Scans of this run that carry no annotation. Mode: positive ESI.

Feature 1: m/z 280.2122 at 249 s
msms = [(46.0668,0.37),(65.0382,0.05),(91.0507,0.04),(93.0364,0.10),(121.0321,0.22),(122.0294,0.17),(149.0231,0.96),(150.0253,1.00),(236.1718,0.07)]

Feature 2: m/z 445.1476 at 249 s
msms = [(117.0319,0.08),(145.0285,0.30),(177.0532,1.00),(251.0869,0.07),(427.1431,0.05)]

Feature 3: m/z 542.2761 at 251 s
msms = [(157.1031,0.18),(173.0961,0.23),(183.1164,0.41),(193.0977,0.20),(197.0958,0.16),(199.1132,0.16),(211.1138,0.18),(215.1052,0.32),(229.1214,0.93),(235.1158,0.15),(243.1032,1.00),(261.1069,0.38),(261.1165,0.47),(279.1212,0.30),(281.1136,0.19),(299.1281,0.39),(299.1613,0.17),(425.2110,0.23),(471.2052,0.16),(489.2210,0.63),(507.2509,0.18),(542.2703,0.51)]

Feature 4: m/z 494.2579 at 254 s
msms = [(46.0671,0.11),(69.0364,0.05),(155.0779,0.11),(173.0800,0.06),(363.1616,0.21),(458.2717,0.18),(494.2543,1.00)]

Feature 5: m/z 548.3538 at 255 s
msms = [(72.0822,0.03),(86.0989,0.06),(110.0721,0.21),(164.1144,0.06),(171.1500,0.03),(199.1419,0.05),(213.1579,0.04),(223.1557,0.06),(237.1345,0.08),(251.1483,0.14),(332.2064,0.06),(350.2098,0.06),(407.2755,0.04),(435.2535,0.06),(435.2867,0.07),(449.2719,0.08),(477.2733,0.03),(503.3170,0.03),(513.2521,0.06),(520.3483,0.03),(520.3712,0.11),(548.3614,1.00)]

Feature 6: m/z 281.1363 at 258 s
msms = [(57.0732,0.41),(73.0468,0.05),(84.9608,0.10),(85.0672,0.34),(91.0534,0.21),(105.0684,0.09),(107.0859,0.17),(119.0477,0.19),(135.0834,0.05),(147.0442,1.00),(149.0249,0.34),(150.0261,0.19),(150.0381,0.05),(151.0292,0.44),(178.9772,0.04),(179.0018,0.04),(179.0615,0.04),(191.0006,0.06),(203.0007,0.06),(207.0265,0.05),(235.0734,0.07),(248.9926,0.15)]

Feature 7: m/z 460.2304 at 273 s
msms = [(143.0832,0.07),(157.0974,0.14),(169.0971,0.06),(171.0735,0.06),(179.0690,0.28),(183.1154,0.42),(193.1022,0.10),(197.0747,0.10),(206.0929,0.06),(209.0813,0.09),(211.1170,0.10),(217.0817,0.07),(227.1005,0.07),(229.1214,1.00),(240.1355,0.09),(251.0518,0.16),(261.0491,0.07),(336.1722,0.08),(425.1268,0.06),(425.1938,0.72),(442.2941,0.09),(443.1990,0.31)]

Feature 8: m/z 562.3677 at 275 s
msms = [(84.9578,0.06),(110.0697,0.41),(185.1680,0.17),(199.1497,0.06),(209.1381,0.09),(213.1571,0.06),(234.1163,0.09),(237.1300,0.03),(251.1516,0.23),(312.2246,0.04),(318.1916,0.18),(327.1821,0.11),(435.3037,0.19),(517.3607,0.05),(534.3663,0.24),(534.3892,0.10),(562.3613,1.00)]

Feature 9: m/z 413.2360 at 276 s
msms = [(81.0717,0.08),(91.0515,0.11),(117.0715,0.10),(122.0747,0.07),(194.9249,0.08),(197.1289,0.04),(213.0733,0.06),(249.0742,0.05),(253.1309,0.09),(313.1327,0.10),(314.1896,0.16),(332.1948,0.22),(349.1678,0.22),(354.1141,0.17),(367.1697,0.11),(367.1954,0.06),(381.1259,0.06),(395.2066,1.00),(413.2394,0.42)]

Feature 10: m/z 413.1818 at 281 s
msms = [(97.0655,0.05),(209.0822,0.04),(213.0796,0.04),(223.0847,0.04),(240.1518,0.04),(289.1785,0.14),(309.1378,0.58),(313.1273,0.48),(413.1875,1.00)]

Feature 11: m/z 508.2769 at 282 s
msms = [(46.0668,0.35),(130.0608,0.06),(155.0667,0.11),(159.0905,0.10),(173.0793,0.13),(174.0878,0.09),(179.1096,0.07),(185.0683,0.12),(228.1371,0.11),(229.1569,0.08),(230.1405,0.19),(259.1173,0.14),(269.1935,0.06),(324.1957,0.13),(328.2085,0.06),(377.1787,0.10),(437.2554,0.11),(437.2755,0.05),(455.2723,0.67),(473.2649,0.15),(473.2893,0.25),(508.2726,1.00)]

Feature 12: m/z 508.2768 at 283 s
msms = [(46.0654,0.06),(46.0703,0.06),(69.0363,0.05),(101.0585,0.09),(228.1350,0.23),(229.1291,0.28),(241.1115,0.05),(377.1883,0.24),(455.3006,0.07),(473.2645,0.50),(473.2865,0.07),(508.2717,1.00)]

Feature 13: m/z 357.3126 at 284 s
msms = [(46.0647,0.18),(67.0562,0.11),(161.1389,0.52),(339.1970,1.00)]

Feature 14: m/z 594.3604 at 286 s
msms = [(72.0793,0.02),(110.0703,0.06),(142.1579,0.01),(164.1200,0.05),(167.1100,0.05),(197.1009,0.05),(207.0835,0.02),(266.9929,0.06),(302.1603,0.09),(324.1600,0.07),(331.0779,0.09),(407.2065,0.08),(477.2710,0.22),(491.2498,0.11),(576.3599,0.03),(594.3577,1.00)]

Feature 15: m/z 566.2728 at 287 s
msms = [(121.0630,0.05),(183.1202,0.35),(195.0894,0.06),(211.1128,0.28),(226.1807,0.13),(229.1252,0.71),(243.0999,0.07),(243.1092,0.20),(245.1218,0.20),(489.2170,0.47),(525.3064,0.29),(531.2668,0.10),(549.2505,1.00)]

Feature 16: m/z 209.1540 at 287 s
msms = [(53.0400,0.13),(55.0201,0.12),(55.0544,0.38),(66.0480,0.10),(67.0545,0.96),(69.0755,0.10),(77.0406,0.52),(79.0546,0.83),(81.0698,1.00),(83.0481,0.15),(84.9607,0.15),(91.0533,0.62),(93.0705,0.66),(95.0854,0.73),(109.1032,0.17),(119.0858,0.22),(121.1009,0.34),(131.0854,0.19),(145.1002,0.12),(163.1542,0.10),(173.1286,0.21),(191.1382,0.17)]

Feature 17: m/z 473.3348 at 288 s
msms = [(116.9674,0.04),(248.1637,1.00),(271.1260,0.07),(317.2005,0.07),(333.1667,0.07),(342.1922,0.32),(395.1760,0.11),(455.3169,0.11)]

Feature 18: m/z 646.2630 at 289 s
msms = [(121.0630,1.00),(135.0767,0.11),(177.0554,0.26),(297.1286,0.37),(315.1174,0.21),(605.2481,0.06)]

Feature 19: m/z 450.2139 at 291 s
msms = [(93.0306,0.08),(135.0838,0.15),(137.0609,0.15),(151.1183,0.07),(153.0518,0.07),(161.0572,0.15),(162.0667,0.06),(171.1094,0.08),(225.0900,0.09),(245.1349,0.05),(281.0821,1.00),(313.1090,0.77)]

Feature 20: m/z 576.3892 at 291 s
msms = [(110.0736,0.08),(125.1048,0.02),(178.1372,0.03),(223.1517,0.12),(247.2458,0.03),(251.1487,0.07),(277.2010,0.06),(279.1064,0.03),(332.2006,0.08),(346.2283,0.05),(364.2330,0.06),(378.2107,0.05),(392.2427,0.07),(418.2840,0.04),(435.3044,0.07),(463.2916,0.07),(463.3064,0.04),(463.3219,0.09),(491.3113,0.04),(531.3669,0.03),(548.3848,0.24),(576.3818,1.00)]

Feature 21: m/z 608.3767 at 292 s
msms = [(110.0672,0.03),(183.1155,0.02),(209.1417,0.14),(221.1218,0.05),(237.1265,0.03),(239.1175,0.10),(439.2288,0.13),(491.2873,0.04),(509.3011,0.08),(536.3412,0.06),(572.3401,0.14),(580.3732,0.04),(590.3602,0.06),(608.3842,1.00)]

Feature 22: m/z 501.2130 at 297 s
msms = [(149.1326,0.14),(155.0715,0.28),(163.0767,0.28),(191.0727,1.00),(483.2356,0.24),(483.2642,0.98),(483.3134,0.73)]

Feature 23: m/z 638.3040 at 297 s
msms = [(69.0347,0.57),(87.0470,0.06),(155.0703,1.00),(171.1142,0.08),(173.0776,0.36),(191.0905,0.12),(241.1109,0.20),(259.1161,0.13),(259.1291,0.13),(277.1279,0.21),(345.1604,0.56),(431.1826,0.30),(431.2044,0.24),(449.1984,0.13),(449.2224,0.09),(517.2268,0.24),(535.2401,0.56),(597.1956,0.05),(603.2791,0.15),(621.2425,0.05),(621.2735,0.44),(638.3096,0.56)]

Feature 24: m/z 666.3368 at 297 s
msms = [(46.0660,0.33),(69.0370,0.54),(155.0670,0.27),(155.0737,0.54),(241.1093,0.84),(259.1132,0.43),(345.1592,1.00),(431.1951,0.67),(595.3124,0.26)]

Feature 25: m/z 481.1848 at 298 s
msms = [(109.1020,0.04),(119.0854,0.07),(203.2153,0.09),(344.1143,0.12),(481.1811,1.00)]

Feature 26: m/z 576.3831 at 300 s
msms = [(86.0999,0.04),(110.0714,0.05),(155.0873,0.03),(157.1349,0.03),(185.1663,0.05),(213.1665,0.04),(215.0770,0.04),(223.1601,0.03),(233.1569,0.06),(237.1281,0.04),(251.1557,0.03),(261.1504,0.10),(279.1537,0.04),(332.2024,0.19),(350.2152,0.10),(435.3348,0.04),(463.2981,0.15),(477.3098,0.03),(540.2560,0.06),(548.3822,0.03),(548.4030,0.08),(576.3820,1.00)]

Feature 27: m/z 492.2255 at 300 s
msms = [(77.0405,0.08),(105.0722,0.14),(119.0494,0.10),(133.0645,0.33),(137.0603,0.18),(161.0568,0.32),(163.0710,0.35),(178.0636,0.04),(179.0630,0.04),(179.0741,0.30),(193.0848,1.00),(199.0726,0.13),(219.0660,0.09),(252.8281,0.05),(259.1011,0.15),(291.0969,0.31),(291.1124,0.15),(313.0733,0.05),(323.1187,0.32),(351.1155,0.45),(383.1642,0.53),(429.1663,0.12)]

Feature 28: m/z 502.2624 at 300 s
msms = [(175.1094,0.04),(259.0715,0.02),(393.1807,0.02),(393.2017,0.08),(484.2455,0.09),(484.2762,0.07),(502.2574,1.00)]

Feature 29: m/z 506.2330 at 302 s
msms = [(46.0701,0.05),(81.0728,0.07),(105.0711,0.10),(121.0664,0.11),(131.0509,0.06),(135.0759,0.14),(148.0518,0.10),(155.0944,0.21),(177.0523,0.07),(179.0665,0.36),(195.0440,0.10),(207.0642,1.00),(209.0802,0.25),(337.1071,0.47),(369.1433,0.56),(443.2704,0.21),(453.2660,0.16),(471.3317,0.05)]

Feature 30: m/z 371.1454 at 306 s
msms = [(73.0490,0.47),(107.0509,0.05),(111.0434,0.05),(123.0434,0.06),(133.0115,0.07),(159.0436,0.06),(175.0425,0.10),(177.0534,0.07),(181.0667,0.07),(193.0538,0.07),(231.1057,0.06),(250.9668,0.47),(254.0606,0.06),(261.1128,0.20),(265.0163,0.06),(267.0007,1.00),(267.0213,0.06),(281.0489,0.19),(343.1652,0.09),(353.1202,0.07),(355.0686,0.65),(371.1401,0.05)]

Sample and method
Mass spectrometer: TripleTOF 5600
Sample: run type: pooled QC; method: positive mode, TripleTOF 5600
Title: Nitrogen deposition soil samples
